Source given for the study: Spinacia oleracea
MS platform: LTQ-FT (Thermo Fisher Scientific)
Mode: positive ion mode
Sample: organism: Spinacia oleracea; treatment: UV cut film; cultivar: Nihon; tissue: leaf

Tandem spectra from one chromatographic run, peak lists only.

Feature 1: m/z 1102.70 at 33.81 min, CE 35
{485.31 / 19 | 486.18 / 20 | 608.35 / 14 | 647.29 / 25 | 648.33 / 24 | 665.26 / 84 | 666.24 / 100 | 1044.55 / 21 | 1083.95 / 11 | 1084.57 / 30}

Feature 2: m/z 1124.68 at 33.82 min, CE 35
{994.53 / 7 | 995.55 / 8 | 1037.58 / 4 | 1038.51 / 6 | 1065.55 / 71 | 1066.56 / 100 | 1067.61 / 6 | 1096.58 / 4 | 1105.58 / 17 | 1106.60 / 27}

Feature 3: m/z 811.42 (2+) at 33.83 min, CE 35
{666.08 / 20 | 679.72 / 29 | 680.44 / 41 | 722.65 / 17 | 736.61 / 100 | 737.46 / 18 | 788.08 / 13 | 1164.41 / 17 | 1165.42 / 13 | 1222.45 / 11}

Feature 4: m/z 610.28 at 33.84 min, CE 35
{195.12 / 17 | 236.16 / 10 | 365.20 / 15 | 368.15 / 11 | 397.24 / 97 | 398.19 / 24 | 436.11 / 13 | 448.22 / 100 | 449.22 / 23 | 577.15 / 25}

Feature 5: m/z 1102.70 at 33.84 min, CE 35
{485.29 / 19 | 486.28 / 24 | 608.34 / 14 | 647.19 / 18 | 648.33 / 30 | 665.22 / 66 | 666.22 / 100 | 1043.86 / 11 | 1044.58 / 18 | 1084.56 / 39}

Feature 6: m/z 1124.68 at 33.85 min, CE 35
{864.37 / 3 | 994.47 / 3 | 995.54 / 7 | 1038.55 / 7 | 1065.48 / 35 | 1066.51 / 100 | 1067.55 / 6 | 1096.51 / 3 | 1105.68 / 10 | 1106.57 / 22}

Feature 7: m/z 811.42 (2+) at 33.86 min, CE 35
{666.15 / 25 | 680.07 / 75 | 722.97 / 19 | 736.54 / 100 | 737.38 / 21 | 788.11 / 17 | 1164.45 / 17 | 1165.42 / 16 | 1221.44 / 11 | 1222.44 / 11}

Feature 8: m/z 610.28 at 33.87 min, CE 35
{195.12 / 16 | 365.18 / 13 | 368.23 / 11 | 397.22 / 86 | 398.27 / 22 | 436.17 / 10 | 448.18 / 100 | 449.25 / 23 | 577.22 / 22 | 578.21 / 9}

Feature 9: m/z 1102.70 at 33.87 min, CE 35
{485.35 / 27 | 486.34 / 25 | 607.24 / 10 | 608.25 / 12 | 647.33 / 25 | 648.31 / 32 | 665.20 / 75 | 666.20 / 100 | 1044.40 / 23 | 1084.56 / 37}

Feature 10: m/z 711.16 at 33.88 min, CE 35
{260.08 / 4 | 329.02 / 3 | 343.35 / 2 | 344.16 / 11 | 353.09 / 7 | 359.07 / 100}

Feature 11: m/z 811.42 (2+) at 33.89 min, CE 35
{666.08 / 37 | 679.76 / 62 | 680.43 / 69 | 722.59 / 29 | 736.23 / 86 | 736.95 / 100 | 788.03 / 22 | 1164.39 / 29 | 1165.45 / 24 | 1221.52 / 18}

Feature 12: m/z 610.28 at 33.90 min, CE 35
{195.13 / 18 | 236.22 / 10 | 365.25 / 16 | 397.19 / 100 | 398.16 / 23 | 436.14 / 15 | 448.13 / 98 | 449.16 / 22 | 577.27 / 22 | 578.24 / 9}

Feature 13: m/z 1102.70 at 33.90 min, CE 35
{485.25 / 18 | 486.32 / 19 | 608.32 / 9 | 647.21 / 17 | 648.32 / 24 | 665.21 / 91 | 666.22 / 100 | 1044.41 / 27 | 1083.88 / 10 | 1084.55 / 28}

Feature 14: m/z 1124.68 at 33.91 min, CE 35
{864.45 / 3 | 994.66 / 3 | 995.55 / 9 | 1038.58 / 6 | 1065.66 / 29 | 1066.59 / 100 | 1067.56 / 8 | 1096.63 / 3 | 1105.72 / 5 | 1106.61 / 28}

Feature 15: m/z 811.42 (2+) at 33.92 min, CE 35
{666.07 / 21 | 680.07 / 69 | 680.94 / 11 | 722.57 / 15 | 736.56 / 100 | 737.38 / 21 | 788.54 / 12 | 1164.41 / 17 | 1165.44 / 16 | 1221.42 / 9}

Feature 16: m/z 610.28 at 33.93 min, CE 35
{195.12 / 19 | 365.20 / 14 | 368.17 / 11 | 397.19 / 97 | 398.22 / 25 | 436.20 / 12 | 448.14 / 100 | 449.22 / 26 | 577.26 / 25 | 578.36 / 9}

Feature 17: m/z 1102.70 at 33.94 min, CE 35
{339.23 / 11 | 485.26 / 19 | 486.20 / 28 | 647.30 / 33 | 648.35 / 24 | 665.21 / 93 | 666.31 / 100 | 892.36 / 11 | 1044.48 / 24 | 1084.48 / 44}

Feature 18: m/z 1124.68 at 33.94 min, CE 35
{864.44 / 4 | 994.49 / 3 | 995.53 / 8 | 1038.58 / 6 | 1065.48 / 31 | 1066.50 / 100 | 1067.62 / 6 | 1096.64 / 3 | 1105.50 / 6 | 1106.56 / 27}

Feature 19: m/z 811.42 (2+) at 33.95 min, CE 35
{666.04 / 18 | 680.04 / 53 | 680.91 / 13 | 722.57 / 17 | 736.69 / 100 | 788.03 / 15 | 1164.44 / 16 | 1165.45 / 16 | 1221.44 / 11 | 1222.48 / 8}

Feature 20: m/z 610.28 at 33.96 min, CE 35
{195.17 / 18 | 236.18 / 10 | 365.23 / 15 | 368.12 / 11 | 397.26 / 98 | 398.24 / 25 | 436.12 / 12 | 448.20 / 100 | 449.21 / 24 | 577.23 / 23}

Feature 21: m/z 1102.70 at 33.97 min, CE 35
{485.25 / 17 | 486.17 / 15 | 608.33 / 11 | 647.24 / 23 | 648.20 / 24 | 665.26 / 84 | 666.26 / 100 | 893.20 / 11 | 1044.31 / 26 | 1084.50 / 44}

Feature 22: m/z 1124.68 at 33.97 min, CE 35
{864.43 / 4 | 994.55 / 4 | 995.55 / 9 | 1038.57 / 6 | 1065.55 / 50 | 1066.54 / 100 | 1067.58 / 7 | 1096.62 / 4 | 1105.58 / 11 | 1106.58 / 25}

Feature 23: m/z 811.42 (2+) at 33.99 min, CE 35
{666.05 / 27 | 680.08 / 72 | 680.89 / 11 | 722.63 / 15 | 736.62 / 100 | 737.44 / 17 | 788.04 / 17 | 1164.52 / 19 | 1165.45 / 18 | 1222.50 / 10}

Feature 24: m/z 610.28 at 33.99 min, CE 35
{195.12 / 18 | 365.19 / 14 | 368.21 / 11 | 397.23 / 100 | 398.21 / 24 | 436.06 / 13 | 448.12 / 100 | 449.20 / 23 | 577.25 / 24 | 578.31 / 10}

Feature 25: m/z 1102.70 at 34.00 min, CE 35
{485.24 / 21 | 486.19 / 26 | 608.21 / 12 | 647.22 / 24 | 648.33 / 26 | 665.22 / 100 | 666.29 / 91 | 1044.42 / 24 | 1083.48 / 12 | 1084.59 / 44}

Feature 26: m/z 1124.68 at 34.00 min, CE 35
{864.45 / 4 | 994.56 / 5 | 995.49 / 8 | 1037.65 / 3 | 1038.56 / 6 | 1065.52 / 55 | 1066.52 / 100 | 1067.58 / 7 | 1105.63 / 13 | 1106.58 / 26}

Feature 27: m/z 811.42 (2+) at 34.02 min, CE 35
{666.08 / 30 | 679.73 / 47 | 680.34 / 54 | 681.00 / 17 | 722.98 / 19 | 736.28 / 65 | 736.93 / 100 | 788.02 / 21 | 1164.54 / 29 | 1165.44 / 20}

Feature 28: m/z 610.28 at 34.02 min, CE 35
{195.08 / 18 | 236.23 / 10 | 365.21 / 12 | 368.18 / 12 | 397.23 / 97 | 398.24 / 23 | 436.07 / 14 | 448.14 / 100 | 449.20 / 23 | 577.21 / 23}

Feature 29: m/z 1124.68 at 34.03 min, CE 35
{864.55 / 5 | 994.61 / 3 | 995.46 / 10 | 1038.57 / 7 | 1065.73 / 34 | 1066.55 / 100 | 1067.60 / 9 | 1096.55 / 4 | 1105.75 / 4 | 1106.53 / 30}

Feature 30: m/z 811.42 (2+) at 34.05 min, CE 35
{666.44 / 25 | 679.76 / 43 | 680.41 / 79 | 722.96 / 17 | 736.20 / 54 | 736.82 / 100 | 737.45 / 30 | 788.00 / 25 | 1164.44 / 25 | 1165.46 / 24}

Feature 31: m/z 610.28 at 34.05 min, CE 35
{195.07 / 20 | 236.16 / 10 | 365.19 / 15 | 368.22 / 14 | 397.25 / 100 | 398.32 / 29 | 436.15 / 16 | 448.18 / 100 | 449.19 / 24 | 577.17 / 28}

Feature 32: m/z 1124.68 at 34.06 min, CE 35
{864.44 / 4 | 994.67 / 3 | 995.57 / 8 | 1038.60 / 6 | 1065.69 / 26 | 1066.59 / 100 | 1067.63 / 9 | 1096.56 / 4 | 1105.55 / 4 | 1106.57 / 29}

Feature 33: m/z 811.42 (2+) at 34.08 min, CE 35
{666.02 / 22 | 680.08 / 68 | 681.00 / 14 | 722.63 / 17 | 736.55 / 100 | 737.43 / 17 | 788.12 / 16 | 1164.48 / 18 | 1165.49 / 11 | 1221.42 / 10}

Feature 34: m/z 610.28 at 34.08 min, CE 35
{195.11 / 17 | 236.14 / 9 | 365.25 / 13 | 368.26 / 10 | 397.22 / 91 | 398.21 / 25 | 436.11 / 13 | 448.24 / 100 | 449.18 / 22 | 577.21 / 21}

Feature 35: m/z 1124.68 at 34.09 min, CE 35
{864.44 / 3 | 994.60 / 4 | 995.52 / 8 | 1038.53 / 6 | 1065.58 / 37 | 1066.58 / 100 | 1067.66 / 9 | 1096.61 / 3 | 1105.63 / 9 | 1106.62 / 25}

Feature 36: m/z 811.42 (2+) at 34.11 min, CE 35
{665.74 / 14 | 666.52 / 15 | 680.03 / 73 | 680.93 / 16 | 722.60 / 20 | 736.55 / 100 | 737.38 / 20 | 788.08 / 19 | 1164.46 / 20 | 1165.48 / 15}

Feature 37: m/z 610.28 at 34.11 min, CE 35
{195.08 / 16 | 365.24 / 14 | 368.20 / 11 | 397.22 / 90 | 398.22 / 23 | 436.12 / 14 | 448.19 / 100 | 449.32 / 21 | 577.20 / 23 | 578.23 / 10}

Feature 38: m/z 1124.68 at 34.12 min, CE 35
{994.54 / 4 | 995.53 / 9 | 1037.62 / 4 | 1038.59 / 6 | 1065.54 / 48 | 1066.53 / 100 | 1067.63 / 5 | 1096.59 / 4 | 1105.59 / 10 | 1106.55 / 26}

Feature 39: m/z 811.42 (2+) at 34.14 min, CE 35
{666.05 / 20 | 679.74 / 30 | 680.45 / 53 | 722.61 / 20 | 736.60 / 100 | 737.48 / 21 | 788.13 / 17 | 1164.47 / 19 | 1165.50 / 19 | 1221.43 / 10}

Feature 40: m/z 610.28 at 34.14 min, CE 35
{195.14 / 16 | 365.21 / 12 | 368.16 / 10 | 397.20 / 96 | 398.19 / 25 | 436.15 / 14 | 448.17 / 100 | 449.21 / 23 | 577.22 / 23 | 578.38 / 12}

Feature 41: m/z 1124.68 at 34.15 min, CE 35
{864.42 / 3 | 994.48 / 8 | 995.53 / 8 | 1037.57 / 4 | 1038.55 / 6 | 1065.52 / 83 | 1066.53 / 100 | 1067.55 / 5 | 1105.53 / 21 | 1106.53 / 26}

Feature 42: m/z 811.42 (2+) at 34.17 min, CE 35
{666.09 / 19 | 680.00 / 62 | 680.86 / 10 | 722.59 / 16 | 736.53 / 100 | 737.39 / 21 | 788.57 / 9 | 1164.42 / 15 | 1165.42 / 17 | 1221.52 / 9}

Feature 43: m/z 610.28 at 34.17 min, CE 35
{195.08 / 18 | 365.23 / 14 | 368.18 / 10 | 397.27 / 100 | 398.26 / 21 | 436.16 / 13 | 448.20 / 94 | 449.20 / 24 | 577.19 / 24 | 578.25 / 8}

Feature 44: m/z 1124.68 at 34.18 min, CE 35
{864.41 / 3 | 994.56 / 2 | 995.57 / 9 | 1038.59 / 7 | 1065.70 / 28 | 1066.59 / 100 | 1067.62 / 7 | 1096.54 / 4 | 1105.78 / 6 | 1106.60 / 26}

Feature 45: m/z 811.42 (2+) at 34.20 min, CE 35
{666.45 / 17 | 679.68 / 21 | 680.31 / 47 | 680.98 / 16 | 722.70 / 20 | 736.70 / 100 | 737.47 / 22 | 788.19 / 15 | 1164.40 / 14 | 1165.49 / 18}

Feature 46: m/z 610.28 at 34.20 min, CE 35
{195.11 / 18 | 236.12 / 9 | 365.26 / 14 | 368.22 / 10 | 397.23 / 94 | 398.25 / 21 | 436.22 / 11 | 448.20 / 100 | 449.22 / 21 | 577.22 / 22}

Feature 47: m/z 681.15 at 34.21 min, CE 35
{260.05 / 3 | 314.15 / 17 | 329.07 / 100 | 352.99 / 3}

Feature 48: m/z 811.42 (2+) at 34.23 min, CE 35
{666.43 / 19 | 679.75 / 23 | 680.46 / 63 | 722.64 / 18 | 736.67 / 100 | 737.50 / 26 | 788.10 / 16 | 1164.43 / 14 | 1165.50 / 23 | 1222.44 / 13}

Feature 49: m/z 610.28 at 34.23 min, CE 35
{195.11 / 17 | 236.20 / 9 | 365.19 / 13 | 368.18 / 12 | 397.22 / 100 | 398.19 / 24 | 436.12 / 13 | 448.19 / 100 | 449.21 / 22 | 577.20 / 24}

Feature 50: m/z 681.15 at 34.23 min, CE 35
{260.15 / 3 | 313.29 / 2 | 314.12 / 15 | 329.09 / 100 | 353.00 / 3}

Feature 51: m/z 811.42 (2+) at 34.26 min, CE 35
{666.11 / 23 | 679.72 / 29 | 680.42 / 53 | 722.59 / 23 | 736.56 / 100 | 737.40 / 23 | 788.06 / 15 | 1164.46 / 18 | 1165.42 / 16 | 1222.47 / 10}

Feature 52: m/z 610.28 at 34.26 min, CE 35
{195.08 / 19 | 365.19 / 15 | 368.13 / 12 | 397.24 / 100 | 398.26 / 33 | 436.08 / 13 | 448.21 / 100 | 449.20 / 28 | 577.20 / 22 | 578.26 / 9}

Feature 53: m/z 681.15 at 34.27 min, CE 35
{260.15 / 3 | 313.23 / 2 | 314.04 / 17 | 329.12 / 100 | 352.96 / 4}

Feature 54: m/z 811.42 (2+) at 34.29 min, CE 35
{666.46 / 20 | 680.06 / 80 | 680.90 / 14 | 722.60 / 16 | 736.58 / 100 | 737.35 / 21 | 788.25 / 16 | 1164.49 / 18 | 1165.43 / 17 | 1222.45 / 11}

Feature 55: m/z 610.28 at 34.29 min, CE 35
{195.17 / 18 | 236.21 / 10 | 365.21 / 14 | 368.12 / 12 | 397.18 / 100 | 398.19 / 23 | 436.15 / 12 | 448.15 / 98 | 449.18 / 23 | 577.27 / 26}

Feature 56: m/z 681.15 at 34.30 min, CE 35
{260.09 / 3 | 314.08 / 16 | 329.06 / 100 | 353.04 / 3}

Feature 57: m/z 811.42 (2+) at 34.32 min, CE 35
{666.06 / 21 | 680.00 / 57 | 680.83 / 10 | 722.60 / 17 | 736.56 / 100 | 737.46 / 13 | 788.09 / 16 | 1164.40 / 21 | 1165.45 / 15 | 1221.49 / 10}

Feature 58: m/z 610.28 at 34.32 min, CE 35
{195.10 / 19 | 236.21 / 12 | 365.22 / 13 | 368.22 / 12 | 397.22 / 96 | 398.22 / 26 | 436.10 / 15 | 448.19 / 100 | 449.19 / 25 | 577.28 / 24}

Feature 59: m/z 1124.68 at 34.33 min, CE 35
{994.50 / 5 | 995.49 / 8 | 1037.60 / 4 | 1038.59 / 6 | 1065.55 / 52 | 1066.55 / 100 | 1067.64 / 7 | 1096.56 / 4 | 1105.53 / 13 | 1106.57 / 25}

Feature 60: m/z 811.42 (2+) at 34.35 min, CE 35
{666.08 / 22 | 680.05 / 68 | 680.99 / 11 | 723.03 / 11 | 736.56 / 100 | 737.42 / 15 | 788.02 / 15 | 1164.47 / 19 | 1165.47 / 14 | 1221.44 / 10}

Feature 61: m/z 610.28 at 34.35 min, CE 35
{195.09 / 18 | 365.22 / 12 | 368.19 / 13 | 397.21 / 94 | 398.30 / 25 | 436.06 / 14 | 448.18 / 100 | 449.16 / 26 | 577.21 / 22 | 578.25 / 11}

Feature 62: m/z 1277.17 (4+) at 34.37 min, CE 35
{400.19 / 31 | 679.68 / 100 | 1835.81 / 44 | 1866.46 / 49 | 1907.97 / 47}

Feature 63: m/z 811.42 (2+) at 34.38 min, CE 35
{666.06 / 25 | 680.01 / 68 | 680.97 / 14 | 722.97 / 15 | 736.58 / 100 | 737.38 / 23 | 788.54 / 12 | 1164.46 / 19 | 1165.46 / 16 | 1221.47 / 10}

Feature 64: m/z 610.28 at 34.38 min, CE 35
{195.05 / 18 | 365.22 / 13 | 368.10 / 12 | 397.24 / 95 | 398.22 / 25 | 436.20 / 11 | 448.19 / 100 | 449.29 / 25 | 577.18 / 24 | 578.18 / 10}

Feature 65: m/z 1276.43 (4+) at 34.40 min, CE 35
{413.07 / 45 | 845.82 / 86 | 869.75 / 29 | 886.18 / 64 | 915.07 / 37 | 1226.20 / 36 | 1320.80 / 45 | 1343.88 / 100 | 1567.70 / 56 | 1623.62 / 35}

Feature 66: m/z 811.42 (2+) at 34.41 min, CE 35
{666.48 / 18 | 680.05 / 88 | 680.95 / 14 | 722.66 / 22 | 736.52 / 100 | 737.42 / 26 | 788.54 / 16 | 1164.47 / 22 | 1165.50 / 22 | 1221.41 / 13}

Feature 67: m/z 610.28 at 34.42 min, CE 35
{195.12 / 18 | 236.20 / 10 | 365.26 / 14 | 368.24 / 11 | 397.24 / 97 | 398.29 / 24 | 436.11 / 14 | 448.21 / 100 | 449.18 / 22 | 577.19 / 24}

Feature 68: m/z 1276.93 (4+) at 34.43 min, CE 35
{922.59 / 84 | 1164.48 / 45 | 1550.14 / 100 | 1882.71 / 33 | 1939.15 / 37}

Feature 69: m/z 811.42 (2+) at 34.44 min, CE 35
{666.04 / 23 | 680.03 / 71 | 680.86 / 15 | 722.59 / 18 | 736.55 / 100 | 737.40 / 25 | 788.12 / 15 | 1164.48 / 19 | 1165.49 / 17 | 1222.43 / 12}

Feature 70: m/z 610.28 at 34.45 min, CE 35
{195.13 / 19 | 365.18 / 12 | 368.16 / 11 | 397.20 / 98 | 398.23 / 23 | 436.15 / 13 | 448.16 / 100 | 449.28 / 22 | 577.15 / 24 | 578.22 / 9}

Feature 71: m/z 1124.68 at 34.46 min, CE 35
{994.48 / 5 | 995.53 / 8 | 1037.60 / 3 | 1038.63 / 6 | 1065.55 / 62 | 1066.56 / 100 | 1067.52 / 6 | 1096.61 / 3 | 1105.54 / 15 | 1106.60 / 26}

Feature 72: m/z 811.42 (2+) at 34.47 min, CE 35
{665.90 / 14 | 666.53 / 11 | 680.07 / 75 | 680.97 / 12 | 723.06 / 11 | 736.55 / 100 | 737.46 / 19 | 788.50 / 11 | 1164.42 / 21 | 1165.40 / 17}

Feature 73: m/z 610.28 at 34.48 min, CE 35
{195.08 / 18 | 365.19 / 13 | 368.21 / 10 | 397.22 / 93 | 398.19 / 26 | 436.10 / 15 | 448.14 / 100 | 449.21 / 24 | 577.24 / 25 | 578.31 / 11}

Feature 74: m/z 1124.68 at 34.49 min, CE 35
{864.52 / 3 | 994.64 / 4 | 995.54 / 9 | 1038.68 / 7 | 1065.67 / 33 | 1066.56 / 100 | 1067.60 / 8 | 1096.60 / 3 | 1105.71 / 7 | 1106.59 / 25}

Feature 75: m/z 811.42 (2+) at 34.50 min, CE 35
{666.06 / 40 | 679.74 / 80 | 680.46 / 66 | 722.58 / 34 | 736.22 / 100 | 736.84 / 94 | 737.45 / 35 | 788.43 / 21 | 1164.47 / 37 | 1165.47 / 32}

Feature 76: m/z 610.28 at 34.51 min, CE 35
{195.11 / 18 | 236.10 / 10 | 365.28 / 15 | 368.19 / 9 | 397.24 / 96 | 398.32 / 24 | 436.09 / 12 | 448.19 / 100 | 449.27 / 23 | 577.17 / 24}

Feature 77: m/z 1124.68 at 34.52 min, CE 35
{863.40 / 4 | 994.51 / 8 | 995.50 / 9 | 1037.58 / 5 | 1038.60 / 6 | 1065.55 / 77 | 1066.55 / 100 | 1067.53 / 7 | 1105.54 / 18 | 1106.59 / 28}

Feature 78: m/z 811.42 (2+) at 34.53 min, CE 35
{665.73 / 12 | 666.44 / 16 | 680.00 / 74 | 680.93 / 15 | 723.02 / 14 | 736.54 / 100 | 737.34 / 16 | 788.13 / 19 | 1164.42 / 19 | 1165.50 / 15}

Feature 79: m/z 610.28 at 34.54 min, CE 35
{195.15 / 18 | 236.20 / 9 | 365.23 / 14 | 368.21 / 12 | 397.25 / 97 | 398.24 / 24 | 436.15 / 12 | 448.20 / 100 | 449.20 / 21 | 577.23 / 24}

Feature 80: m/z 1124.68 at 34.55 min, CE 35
{864.41 / 3 | 994.54 / 4 | 995.52 / 7 | 1038.56 / 7 | 1065.57 / 42 | 1066.54 / 100 | 1067.64 / 6 | 1096.55 / 3 | 1105.54 / 7 | 1106.56 / 27}

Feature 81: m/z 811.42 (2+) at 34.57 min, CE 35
{666.18 / 36 | 679.74 / 34 | 680.47 / 85 | 722.74 / 25 | 736.38 / 70 | 737.02 / 100 | 788.24 / 20 | 1164.55 / 24 | 1165.51 / 28 | 1222.52 / 16}

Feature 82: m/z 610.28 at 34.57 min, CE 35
{195.18 / 19 | 236.24 / 9 | 365.18 / 15 | 368.15 / 11 | 397.21 / 92 | 398.27 / 25 | 436.08 / 12 | 448.14 / 100 | 449.14 / 26 | 577.26 / 24}

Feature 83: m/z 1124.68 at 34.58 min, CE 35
{864.44 / 4 | 995.36 / 8 | 1037.88 / 3 | 1038.64 / 5 | 1065.69 / 26 | 1066.60 / 100 | 1067.67 / 8 | 1096.59 / 4 | 1105.72 / 5 | 1106.62 / 25}

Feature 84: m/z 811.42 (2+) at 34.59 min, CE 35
{666.10 / 20 | 679.80 / 35 | 680.47 / 43 | 722.60 / 18 | 736.56 / 100 | 737.43 / 16 | 788.13 / 16 | 1164.45 / 19 | 1165.49 / 16 | 1221.48 / 9}

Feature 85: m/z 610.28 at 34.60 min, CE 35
{195.17 / 18 | 236.13 / 10 | 365.16 / 13 | 368.24 / 12 | 397.21 / 100 | 398.32 / 28 | 436.07 / 14 | 448.20 / 100 | 449.22 / 28 | 577.19 / 22}

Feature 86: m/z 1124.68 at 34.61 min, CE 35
{863.45 / 3 | 864.43 / 3 | 994.50 / 6 | 995.48 / 8 | 1038.52 / 6 | 1065.53 / 72 | 1066.54 / 100 | 1067.63 / 5 | 1105.61 / 16 | 1106.56 / 24}

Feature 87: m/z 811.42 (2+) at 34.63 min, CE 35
{666.16 / 20 | 679.72 / 23 | 680.47 / 50 | 722.66 / 18 | 736.59 / 100 | 737.44 / 16 | 788.16 / 16 | 1164.48 / 17 | 1165.44 / 16 | 1222.53 / 9}

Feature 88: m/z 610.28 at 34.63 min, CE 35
{195.11 / 16 | 236.19 / 10 | 365.18 / 13 | 368.17 / 11 | 397.18 / 91 | 398.23 / 25 | 436.08 / 14 | 448.12 / 100 | 449.14 / 20 | 577.27 / 20}

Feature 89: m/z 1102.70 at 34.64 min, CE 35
{485.17 / 17 | 486.26 / 22 | 608.22 / 10 | 647.12 / 20 | 648.31 / 30 | 665.24 / 80 | 666.20 / 100 | 892.48 / 12 | 1044.42 / 38 | 1084.50 / 39}

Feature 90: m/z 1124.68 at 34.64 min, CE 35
{949.62 / 3 | 995.55 / 9 | 1038.47 / 5 | 1062.77 / 3 | 1065.72 / 22 | 1066.59 / 100 | 1067.58 / 11 | 1105.77 / 5 | 1106.61 / 27 | 1107.72 / 3}

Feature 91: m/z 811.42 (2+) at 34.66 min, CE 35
{666.05 / 22 | 680.06 / 76 | 722.62 / 19 | 736.55 / 100 | 737.37 / 18 | 788.53 / 11 | 1065.39 / 10 | 1164.45 / 20 | 1165.50 / 15 | 1221.47 / 10}

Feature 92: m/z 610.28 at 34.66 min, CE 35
{195.12 / 18 | 236.12 / 9 | 365.26 / 14 | 368.19 / 11 | 397.21 / 100 | 398.25 / 23 | 436.08 / 13 | 448.16 / 99 | 449.17 / 25 | 577.21 / 25}

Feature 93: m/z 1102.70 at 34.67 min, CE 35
{485.25 / 25 | 486.20 / 18 | 607.26 / 12 | 647.25 / 25 | 648.25 / 28 | 665.23 / 88 | 666.31 / 100 | 1044.42 / 23 | 1083.74 / 12 | 1084.63 / 32}

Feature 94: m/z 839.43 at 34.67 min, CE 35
{694.41 / 70 | 701.44 / 72 | 708.34 / 100 | 709.03 / 51 | 709.99 / 49 | 725.34 / 26 | 752.05 / 62 | 765.03 / 51 | 790.21 / 53 | 808.44 / 42}

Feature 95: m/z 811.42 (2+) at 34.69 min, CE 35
{666.49 / 21 | 680.10 / 84 | 680.83 / 16 | 722.71 / 16 | 736.30 / 40 | 736.94 / 100 | 788.13 / 17 | 1164.33 / 17 | 1165.41 / 23 | 1222.47 / 14}

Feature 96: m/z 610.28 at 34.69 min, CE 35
{195.07 / 16 | 236.14 / 9 | 365.19 / 15 | 368.19 / 11 | 397.22 / 100 | 398.33 / 25 | 436.18 / 11 | 448.19 / 98 | 449.19 / 26 | 577.22 / 20}

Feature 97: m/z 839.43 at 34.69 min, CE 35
{514.35 / 52 | 572.10 / 49 | 708.63 / 67 | 761.52 / 46 | 765.64 / 81 | 777.27 / 59 | 798.67 / 68 | 816.44 / 100 | 820.75 / 71 | 821.49 / 75}

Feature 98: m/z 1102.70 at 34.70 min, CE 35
{485.22 / 13 | 486.20 / 23 | 607.35 / 10 | 608.29 / 12 | 647.14 / 21 | 648.31 / 28 | 665.24 / 78 | 666.32 / 100 | 1044.45 / 19 | 1084.46 / 31}

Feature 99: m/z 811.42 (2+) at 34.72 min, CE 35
{666.05 / 25 | 680.04 / 67 | 680.90 / 14 | 723.10 / 13 | 736.55 / 100 | 737.43 / 17 | 788.15 / 14 | 1164.43 / 19 | 1165.44 / 15 | 1222.50 / 11}

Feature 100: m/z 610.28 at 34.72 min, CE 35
{195.14 / 19 | 236.14 / 10 | 365.24 / 14 | 368.14 / 12 | 397.20 / 99 | 398.19 / 25 | 436.14 / 14 | 448.22 / 100 | 449.18 / 21 | 577.19 / 22}

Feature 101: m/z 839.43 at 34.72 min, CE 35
{279.22 / 17 | 613.43 / 23 | 636.48 / 18 | 658.93 / 23 | 708.27 / 44 | 709.59 / 35 | 764.91 / 85 | 765.86 / 84 | 798.64 / 100 | 818.88 / 25}

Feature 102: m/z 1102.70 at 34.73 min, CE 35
{485.30 / 21 | 486.29 / 22 | 647.16 / 32 | 648.21 / 25 | 665.21 / 100 | 666.18 / 94 | 892.19 / 11 | 1044.47 / 25 | 1083.67 / 16 | 1084.56 / 41}

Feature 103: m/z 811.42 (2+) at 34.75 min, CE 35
{666.09 / 25 | 680.05 / 76 | 681.01 / 15 | 723.02 / 16 | 736.58 / 100 | 737.41 / 21 | 788.45 / 16 | 1164.49 / 19 | 1165.47 / 17 | 1221.51 / 12}

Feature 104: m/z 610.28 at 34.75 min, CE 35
{195.11 / 18 | 236.17 / 10 | 365.23 / 13 | 368.16 / 11 | 397.21 / 100 | 398.34 / 24 | 436.08 / 12 | 448.15 / 96 | 449.24 / 25 | 577.22 / 25}

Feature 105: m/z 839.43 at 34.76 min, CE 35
{522.94 / 37 | 694.08 / 44 | 699.33 / 53 | 709.30 / 56 | 718.42 / 52 | 761.63 / 90 | 764.61 / 68 | 801.88 / 95 | 816.98 / 67 | 820.37 / 100}

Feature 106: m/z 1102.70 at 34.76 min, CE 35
{485.25 / 19 | 486.24 / 19 | 607.24 / 9 | 608.27 / 9 | 647.21 / 25 | 648.30 / 18 | 665.22 / 72 | 666.23 / 100 | 1044.47 / 22 | 1084.53 / 34}

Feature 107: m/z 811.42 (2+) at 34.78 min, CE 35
{665.78 / 12 | 666.55 / 18 | 680.06 / 70 | 680.95 / 11 | 723.04 / 13 | 736.54 / 100 | 737.36 / 20 | 788.63 / 14 | 1164.44 / 21 | 1165.47 / 16}

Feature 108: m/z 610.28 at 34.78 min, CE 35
{195.08 / 18 | 236.13 / 10 | 365.18 / 12 | 368.15 / 10 | 397.15 / 96 | 398.30 / 28 | 436.13 / 11 | 448.19 / 100 | 449.19 / 23 | 577.19 / 25}

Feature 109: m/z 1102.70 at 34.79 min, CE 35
{339.19 / 10 | 485.14 / 11 | 486.19 / 19 | 647.26 / 23 | 648.24 / 22 | 665.26 / 81 | 666.34 / 100 | 892.32 / 10 | 1044.39 / 22 | 1084.64 / 36}

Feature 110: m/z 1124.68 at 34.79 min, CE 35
{863.40 / 4 | 994.47 / 8 | 995.54 / 8 | 1037.56 / 5 | 1038.54 / 7 | 1065.60 / 91 | 1066.55 / 100 | 1067.54 / 6 | 1105.57 / 20 | 1106.59 / 27}

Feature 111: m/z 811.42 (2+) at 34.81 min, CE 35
{666.02 / 24 | 680.04 / 74 | 681.10 / 12 | 722.91 / 11 | 736.59 / 100 | 737.42 / 15 | 788.45 / 12 | 793.15 / 11 | 1164.49 / 18 | 1165.46 / 16}

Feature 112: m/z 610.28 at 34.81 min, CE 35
{195.16 / 19 | 236.15 / 9 | 365.20 / 14 | 368.15 / 10 | 397.18 / 100 | 398.20 / 22 | 436.08 / 16 | 448.17 / 96 | 449.13 / 23 | 577.21 / 23}

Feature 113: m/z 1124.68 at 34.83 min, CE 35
{864.43 / 3 | 994.53 / 4 | 995.57 / 8 | 1038.57 / 6 | 1065.54 / 33 | 1066.56 / 100 | 1067.50 / 7 | 1096.59 / 4 | 1105.70 / 7 | 1106.61 / 25}

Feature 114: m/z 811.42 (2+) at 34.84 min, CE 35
{666.11 / 36 | 679.74 / 46 | 680.45 / 64 | 722.61 / 30 | 736.21 / 68 | 736.93 / 100 | 788.09 / 20 | 793.46 / 15 | 1164.49 / 30 | 1165.46 / 22}

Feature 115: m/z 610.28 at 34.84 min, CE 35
{195.09 / 18 | 365.23 / 15 | 368.17 / 12 | 397.20 / 100 | 398.18 / 24 | 436.09 / 15 | 448.20 / 93 | 449.18 / 23 | 577.16 / 22 | 578.28 / 10}

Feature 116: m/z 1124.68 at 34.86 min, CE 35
{864.49 / 3 | 994.65 / 3 | 995.57 / 8 | 1038.58 / 5 | 1065.70 / 36 | 1066.57 / 100 | 1067.62 / 8 | 1096.55 / 4 | 1105.77 / 9 | 1106.63 / 25}

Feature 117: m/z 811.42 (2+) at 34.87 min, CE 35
{665.80 / 22 | 666.50 / 22 | 679.74 / 51 | 680.47 / 69 | 722.42 / 16 | 736.23 / 80 | 736.97 / 100 | 788.02 / 26 | 1164.45 / 27 | 1165.45 / 25}

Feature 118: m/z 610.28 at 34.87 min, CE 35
{195.11 / 18 | 365.22 / 15 | 368.26 / 13 | 397.22 / 100 | 398.25 / 28 | 436.04 / 14 | 448.19 / 100 | 449.24 / 24 | 577.18 / 22 | 578.21 / 10}
